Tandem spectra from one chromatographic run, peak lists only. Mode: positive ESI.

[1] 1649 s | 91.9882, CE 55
• 56.0906/93
• 63.1663/87
• 66.4578/100
• 72.9815/89
• 73.2007/86
• 78.2193/89
• 89.3087/90

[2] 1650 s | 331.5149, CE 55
• 59.8976/77
• 75.0293/78
• 130.0867/89
• 150.1626/90
• 217.8853/91
• 239.1311/81
• 245.8813/80
• 308.1922/100

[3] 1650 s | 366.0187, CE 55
• 50.4037/80
• 85.4975/84
• 94.7377/86
• 107.9521/93
• 122.6667/86
• 178.7419/88
• 334.7309/100

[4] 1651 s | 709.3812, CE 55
• 76.3320/74
• 152.8244/75
• 164.7389/88
• 442.9698/100

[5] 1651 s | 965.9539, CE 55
• 281.0988/86
• 308.8111/82
• 694.0659/91
• 927.4647/100

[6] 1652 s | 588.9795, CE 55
• 276.2103/96
• 285.1965/89
• 382.3438/95
• 472.7856/100

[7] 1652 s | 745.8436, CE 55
• 52.1424/72
• 58.3470/98
• 83.1851/87
• 125.6294/95
• 153.8599/84
• 370.3589/84
• 460.4882/100

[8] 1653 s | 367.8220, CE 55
• 78.8961/79
• 110.0778/90
• 228.3401/99
• 308.5649/82
• 351.8396/100

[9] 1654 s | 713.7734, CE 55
• 52.9788/73
• 56.0306/68
• 61.0680/71
• 154.0863/85
• 218.7510/95
• 552.2043/100

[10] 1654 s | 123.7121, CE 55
• 52.1394/73
• 68.2523/100
• 73.2354/94
• 78.4500/87
• 106.6658/82

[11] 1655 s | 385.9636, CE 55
• 56.8450/53
• 78.6519/75
• 80.5945/87
• 166.3798/78
• 168.2362/100
• 184.9675/86
• 243.3487/72
• 307.2106/76
• 310.5173/76
• 382.1065/86

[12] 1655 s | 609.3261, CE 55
• 108.0421/88
• 114.0653/86
• 154.8950/79
• 303.6678/78
• 358.6885/90
• 504.5479/85
• 519.6664/100

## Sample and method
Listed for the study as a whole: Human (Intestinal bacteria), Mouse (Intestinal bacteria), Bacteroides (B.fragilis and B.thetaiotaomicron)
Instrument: Thermo Q-Exactive HF
Run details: time: 24 h; method: Fmoc-derivatization-LC-HRMS; material: culture medium supernatant; treatment: 13C-labelled inulin tracer
Project: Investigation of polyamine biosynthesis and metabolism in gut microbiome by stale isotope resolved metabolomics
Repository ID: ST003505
